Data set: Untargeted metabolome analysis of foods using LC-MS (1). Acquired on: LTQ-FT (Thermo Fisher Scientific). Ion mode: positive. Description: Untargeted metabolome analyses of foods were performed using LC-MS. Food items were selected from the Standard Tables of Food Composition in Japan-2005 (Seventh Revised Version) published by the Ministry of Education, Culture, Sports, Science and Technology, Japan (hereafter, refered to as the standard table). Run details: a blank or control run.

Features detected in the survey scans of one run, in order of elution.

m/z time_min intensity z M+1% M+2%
734.454 97.96 2.4e3 - - -
552.405 97.99 3.5e3 - - -
394.298 97.99 3.3e3 - - -
613.777 98.03 4.9e3 - - -
789.133 98.03 4.3e3 - - -
746.464 98.03 4.0e3 - - -
715.421 98.03 4.0e3 - - -
454.247 98.03 3.0e3 1 23 -
394.578 98.03 2.9e3 - - -
394.574 98.06 2.5e3 - - -
324.207 98.09 3.1e3 - - -
373.241 98.09 2.5e3 1 28 -
789.152 98.16 3.6e3 - - -
688.521 98.16 3.4e3 1 40 -
613.791 98.23 5.2e3 - - -
552.420 98.23 3.4e3 - - -
671.394 98.23 2.5e3 - - -
424.938 98.26 2.6e3 - - -
394.586 98.26 2.6e3 - - -
552.412 98.30 3.5e3 - - -
454.283 98.33 4.3e3 - - -
396.259 98.33 2.7e3 - - -
444.299 98.37 3.0e3 - - -
702.437 98.40 3.1e3 1 49 -
613.797 98.51 4.7e3 - - -
644.495 98.51 4.2e3 1 37 -
667.607 98.51 3.9e3 - - -
481.157 98.51 3.4e3 - - -
613.777 98.54 4.6e3 - - -
454.247 98.57 3.3e3 - - -
690.500 98.61 4.5e3 - - -
789.137 98.61 3.4e3 - - -
427.292 98.61 3.1e3 - - -
600.369 98.64 4.0e3 - - -
690.528 98.68 3.8e3 - - -
613.806 98.68 3.5e3 - - -
394.578 98.74 3.0e3 - - -
422.293 98.81 2.6e3 - - -
600.469 98.84 4.4e3 1 34 -
690.487 98.94 4.9e3 - - -
343.266 98.98 3.1e3 - - -
552.407 99.01 2.9e3 - - -
690.518 99.08 4.6e3 - - -
613.797 99.08 4.6e3 - - -
552.419 99.08 3.2e3 - - -
283.263 99.11 4.2e3 - - -
494.812 99.11 3.9e3 - - -
613.803 99.11 3.3e3 - - -
690.503 99.15 5.6e3 - - -
613.775 99.15 5.0e3 - - -
789.133 99.15 3.7e3 - - -
552.398 99.15 3.3e3 - - -
424.929 99.15 2.8e3 - - -
324.207 99.15 2.5e3 - - -
440.304 99.18 3.3e3 - - -
556.442 99.21 5.2e3 1 35 -
690.477 99.21 2.9e3 - - -
424.922 99.25 2.8e3 - - -
394.571 99.25 2.8e3 - - -
613.765 99.32 5.5e3 - - -
789.116 99.32 3.7e3 - - -
552.389 99.32 3.4e3 - - -
394.566 99.32 2.8e3 - - -
472.257 99.39 3.7e3 - - -
283.263 99.42 4.8e3 1 20 -
702.537 99.45 2.6e3 - - -
297.242 99.49 4.8e3 - - -
552.422 99.49 4.2e3 - - -
502.202 99.49 2.6e3 - - -
566.192 99.52 3.9e3 - - -
394.592 99.52 3.0e3 - - -
654.575 99.52 2.7e3 - - -
733.096 99.55 6.1e3 1 38 -
526.432 99.55 5.0e3 - - -
755.537 99.55 4.0e3 1 39 -
512.416 99.58 4.7e3 - - -
552.434 99.58 4.6e3 - - -
424.952 99.58 3.8e3 - - -
460.364 99.58 2.8e3 - - -
424.939 99.61 3.6e3 - - -
552.411 99.67 2.9e3 - - -
424.933 99.67 2.8e3 - - -
394.583 99.67 2.8e3 - - -
613.808 99.70 5.3e3 - - -
283.263 99.70 4.6e3 - - -
482.405 99.70 3.3e3 - - -
706.173 99.74 4.7e3 1 47 -
613.827 99.80 4.1e3 - - -
789.194 99.80 3.2e3 - - -
1381.059 99.80 2.5e3 - - -
468.390 99.84 3.1e3 1 27 -
552.439 99.84 2.6e3 - - -
613.791 99.90 4.0e3 - - -
373.240 100.00 2.5e3 - - -
422.257 100.10 3.4e3 - - -
253.086 100.10 2.7e3 - - -
378.285 100.10 2.6e3 - - -
394.298 100.13 3.2e3 - - -
658.510 100.17 5.8e3 1 43 -
424.363 100.17 4.8e3 1 27 -
359.261 100.17 4.0e3 - - -
431.243 100.17 3.5e3 - - -
667.514 100.17 3.1e3 - - -
454.247 100.20 6.1e3 - - -
552.416 100.20 5.3e3 - - -
345.282 100.20 5.2e3 - - -
364.269 100.20 5.0e3 - - -
341.251 100.20 4.8e3 - - -
198.185 100.20 3.5e3 - - -
394.584 100.20 3.4e3 - - -
552.407 100.20 3.2e3 - - -
346.259 100.20 2.8e3 - - -
445.223 100.20 2.7e3 - - -
1380.988 100.23 5.4e3 - - -
394.353 100.23 5.2e3 - - -
440.304 100.23 4.9e3 - - -
436.273 100.23 4.4e3 - - -
1104.806 100.23 3.7e3 - - -
267.268 100.23 3.3e3 - - -
444.299 100.23 2.9e3 - - -
460.343 100.23 2.7e3 - - -
628.500 100.26 6.0e3 - - -
380.337 100.26 4.7e3 - - -
688.421 100.26 4.1e3 - - -
441.271 100.26 3.9e3 - - -
459.282 100.26 3.8e3 - - -
460.354 100.26 3.7e3 - - -
472.294 100.26 3.2e3 - - -
394.592 100.29 4.5e3 - - -
432.296 100.29 4.3e3 - - -
490.268 100.29 4.0e3 - - -
363.310 100.29 2.9e3 - - -
564.881 100.29 2.5e3 - - -
519.959 100.29 2.5e3 - - -
789.178 100.32 6.0e3 - - -
821.503 100.32 6.0e3 - - -
953.583 100.32 4.9e3 - - -
359.261 100.32 4.3e3 - - -
685.526 100.32 4.1e3 - - -
394.605 100.32 3.5e3 - - -
431.275 100.32 3.5e3 - - -
424.958 100.32 2.9e3 - - -
378.285 100.32 2.7e3 - - -
422.257 100.35 5.4e3 - - -
552.442 100.35 5.4e3 - - -
805.494 100.35 4.7e3 - - -
952.844 100.35 4.6e3 - - -
427.292 100.35 4.6e3 - - -
396.259 100.35 4.3e3 - - -
336.311 100.35 4.0e3 - - -
866.533 100.35 3.6e3 - - -
716.552 100.35 3.5e3 - - -
628.385 100.35 2.5e3 - - -
644.395 100.35 2.5e3 - - -
343.266 100.38 4.1e3 - - -
845.072 100.38 4.0e3 - - -
350.326 100.38 3.1e3 - - -
504.247 100.38 2.6e3 - - -
493.294 100.41 5.5e3 - - -
613.689 100.41 4.7e3 - - -
357.246 100.41 3.5e3 - - -
410.238 100.41 3.4e3 - - -
468.263 100.41 3.4e3 - - -
924.271 100.44 4.0e3 1 75 63
630.174 100.44 3.7e3 - - -
373.241 100.44 3.5e3 - - -
428.249 100.44 2.7e3 - - -
440.304 100.46 5.6e3 - - -
1380.961 100.46 5.4e3 - - -
394.580 100.46 5.4e3 - - -
730.567 100.46 3.3e3 - - -
656.400 100.46 2.6e3 - - -
424.936 100.49 5.9e3 - - -
394.585 100.49 5.8e3 - - -
460.346 100.49 4.3e3 - - -
1104.784 100.49 4.2e3 - - -
920.663 100.49 4.0e3 - - -
997.609 100.49 3.0e3 - - -
368.281 100.49 2.8e3 - - -
700.428 100.49 2.7e3 - - -
324.207 100.49 2.6e3 - - -
672.526 100.52 5.1e3 1 37 -
249.206 100.52 4.2e3 - - -
409.281 100.52 2.9e3 - - -
509.405 100.52 2.8e3 - - -
690.476 100.52 2.6e3 - - -
465.378 100.52 2.6e3 - - -
378.249 100.55 5.4e3 - - -
518.461 100.55 5.2e3 - - -
496.421 100.55 3.7e3 - - -
892.544 100.55 3.7e3 - - -
424.925 100.55 3.6e3 - - -
585.477 100.55 3.2e3 - - -
460.337 100.55 2.9e3 - - -
996.606 100.58 4.6e3 - - -
733.451 100.58 4.1e3 - - -
552.399 100.58 4.0e3 - - -
394.575 100.58 3.8e3 - - -
266.233 100.58 3.1e3 - - -
392.228 100.58 2.4e3 - - -
355.230 100.58 2.4e3 - - -
297.242 100.61 6.2e3 - - -
328.275 100.61 5.6e3 - - -
502.191 100.61 3.9e3 - - -
546.598 100.61 3.8e3 - - -
738.573 100.61 2.4e3 - - -
678.479 100.61 2.4e3 - - -
672.526 100.64 4.0e3 - - -
702.537 100.64 3.7e3 - - -
746.563 100.64 2.8e3 1 62 -
496.421 100.67 5.9e3 - - -
732.448 100.67 5.7e3 - - -
424.948 100.67 5.1e3 - - -
483.409 100.67 4.8e3 - - -
468.262 100.67 3.1e3 - - -
667.515 100.67 2.7e3 - - -
328.275 100.69 5.3e3 - - -
410.239 100.69 4.0e3 - - -
715.554 100.69 3.5e3 - - -
629.503 100.69 2.6e3 - - -
584.474 100.72 5.7e3 - - -
672.411 100.72 5.2e3 - - -
452.395 100.72 4.5e3 - - -
502.194 100.72 3.1e3 - - -
774.595 100.75 4.4e3 - - -
628.384 100.75 3.2e3 - - -
465.379 100.75 2.7e3 - - -
520.210 100.75 2.7e3 - - -
394.594 100.78 6.1e3 - - -
460.355 100.78 4.8e3 - - -
368.287 100.78 3.3e3 - - -
761.467 100.81 3.7e3 - - -
421.353 100.81 3.1e3 - - -
396.259 100.84 4.3e3 - - -
408.368 100.84 2.5e3 - - -
394.590 100.87 4.3e3 - - -
671.546 100.90 5.0e3 1 37 -
849.520 100.90 3.4e3 - - -
1118.867 100.90 3.1e3 - - -
564.716 100.90 2.9e3 - - -
1109.732 100.90 2.7e3 - - -
960.956 100.90 2.6e3 - - -
517.345 100.90 2.6e3 - - -
610.565 100.92 5.3e3 - - -
267.268 100.92 4.3e3 - - -
328.274 100.92 3.2e3 - - -
301.274 100.95 6.2e3 - - -
394.353 100.95 5.5e3 - - -
417.296 100.98 3.8e3 - - -
479.315 100.98 3.8e3 - - -
717.534 100.98 2.9e3 - - -
377.326 100.98 2.7e3 - - -
730.568 101.02 6.0e3 - - -
424.966 101.02 4.4e3 - - -
717.441 101.02 3.8e3 - - -
472.294 101.02 3.3e3 - - -
502.234 101.02 3.2e3 - - -
249.206 101.04 4.6e3 - - -
431.275 101.04 4.4e3 - - -
637.306 101.04 4.3e3 1 43 -
671.547 101.07 5.1e3 - - -
502.221 101.07 3.6e3 - - -
301.274 101.07 3.5e3 - - -
654.539 101.10 5.1e3 - - -
490.268 101.10 3.5e3 - - -
198.185 101.13 5.3e3 - - -
625.198 101.13 3.2e3 - - -
667.515 101.13 3.1e3 - - -
373.241 101.13 3.0e3 - - -
1381.043 101.16 5.8e3 - - -
460.372 101.16 5.4e3 - - -
920.717 101.16 4.6e3 - - -
1104.850 101.16 4.4e3 - - -
368.300 101.16 3.1e3 - - -
511.305 101.16 3.0e3 - - -
410.239 101.19 4.2e3 - - -
328.275 101.22 4.3e3 - - -
1353.987 101.25 3.7e3 - - -
559.883 101.25 2.7e3 - - -
424.956 101.28 5.1e3 - - -
777.476 101.28 3.3e3 - - -
738.574 101.28 3.0e3 - - -
360.274 101.28 2.7e3 - - -
267.268 101.31 4.8e3 - - -
341.251 101.31 3.6e3 - - -
454.247 101.34 4.1e3 - - -
460.362 101.34 4.0e3 - - -
502.212 101.34 3.8e3 - - -
752.554 101.34 3.3e3 - - -
731.572 101.34 2.9e3 - - -
954.586 101.34 2.4e3 - - -
394.591 101.37 5.8e3 - - -
427.292 101.37 3.3e3 - - -
249.206 101.40 5.2e3 - - -
493.294 101.46 4.8e3 - - -
267.268 101.46 4.2e3 1 28 -
281.248 101.46 3.9e3 - - -
733.451 101.46 3.2e3 - - -
483.409 101.46 2.9e3 - - -
468.263 101.46 2.8e3 - - -
552.411 101.49 6.1e3 - - -
283.263 101.49 6.0e3 - - -
479.315 101.49 5.9e3 - - -
424.936 101.49 5.2e3 - - -
460.346 101.49 4.2e3 - - -
341.251 101.49 4.0e3 - - -
502.194 101.49 3.1e3 - - -
253.086 101.49 2.5e3 - - -
424.938 101.56 4.2e3 - - -
1104.833 101.59 4.0e3 - - -
394.600 101.62 5.2e3 - - -
424.953 101.62 4.9e3 - - -
613.836 101.62 4.0e3 - - -
717.534 101.62 3.2e3 - - -
628.385 101.62 2.9e3 - - -
449.286 101.62 2.6e3 - - -
417.296 101.66 4.3e3 - - -
452.395 101.66 4.2e3 - - -
777.476 101.66 3.2e3 - - -
267.268 101.69 5.9e3 - - -
438.379 101.69 5.4e3 - - -
399.286 101.69 3.6e3 - - -
628.501 101.69 3.3e3 - - -
460.365 101.69 3.1e3 - - -
461.304 101.72 5.3e3 - - -
552.450 101.72 3.6e3 - - -
564.882 101.72 2.8e3 - - -
702.536 101.72 2.5e3 - - -
280.263 101.75 5.1e3 - - -
454.247 101.75 4.6e3 - - -
493.294 101.75 3.2e3 - - -
475.284 101.75 2.7e3 - - -
394.604 101.79 6.0e3 - - -
483.719 101.79 4.1e3 - - -
1109.715 101.79 2.9e3 - - -
626.196 101.79 2.5e3 - - -
672.411 101.82 3.8e3 - - -
717.441 101.82 3.3e3 - - -
593.159 101.82 2.8e3 - - -
733.451 101.82 2.6e3 - - -
297.242 101.85 5.5e3 - - -
780.192 101.85 4.8e3 1 44 42
562.509 101.85 3.5e3 - - -
408.368 101.85 3.1e3 - - -
267.268 101.89 6.1e3 - - -
592.549 101.89 5.6e3 1 41 -
424.943 101.89 5.2e3 - - -
249.206 101.89 5.2e3 - - -
685.526 101.89 4.4e3 - - -
460.355 101.89 4.4e3 - - -
1104.813 101.89 3.8e3 - - -
493.294 101.92 4.4e3 - - -
343.266 101.92 3.5e3 - - -
613.785 101.95 5.8e3 - - -
552.412 101.95 4.2e3 - - -
394.581 101.95 3.4e3 - - -
643.519 101.95 3.1e3 - - -
253.086 101.95 2.9e3 - - -
671.547 101.98 6.0e3 - - -
249.206 101.98 5.9e3 - - -
966.826 101.98 4.6e3 1 49 -
424.927 101.98 4.3e3 - - -
655.552 101.98 3.1e3 - - -
738.574 102.02 4.4e3 - - -
672.411 102.02 3.9e3 - - -
266.233 102.02 2.8e3 - - -
542.317 102.02 2.6e3 - - -
832.637 102.05 3.0e3 - - -
1129.399 102.05 2.8e3 - - -
641.554 102.05 2.7e3 - - -
654.539 102.08 5.8e3 - - -
953.848 102.08 3.7e3 - - -
559.449 102.08 3.6e3 - - -
590.390 102.08 2.4e3 - - -
502.208 102.12 5.1e3 - - -
920.700 102.12 4.9e3 - - -
368.288 102.12 2.7e3 - - -
717.534 102.16 3.6e3 1 48 -
341.251 102.16 3.4e3 - - -
740.286 102.16 3.4e3 - - -
628.385 102.16 2.9e3 - - -
789.208 102.16 2.5e3 - - -
359.261 102.19 2.5e3 - - -
874.360 102.22 3.7e3 - - -
717.535 102.22 3.3e3 - - -
700.429 102.22 3.1e3 - - -
598.490 102.25 5.7e3 - - -
424.953 102.25 4.9e3 - - -
417.296 102.25 4.4e3 - - -
253.086 102.25 3.0e3 - - -
641.573 102.29 5.7e3 - - -
568.192 102.29 5.1e3 - - -
668.611 102.29 4.5e3 - - -
777.478 102.29 3.2e3 - - -
1014.864 102.29 2.9e3 - - -
749.419 102.29 2.7e3 - - -
343.266 102.29 2.5e3 - - -
1264.130 102.29 2.5e3 - - -
706.584 102.32 5.2e3 1 36 -
626.197 102.32 4.8e3 - - -
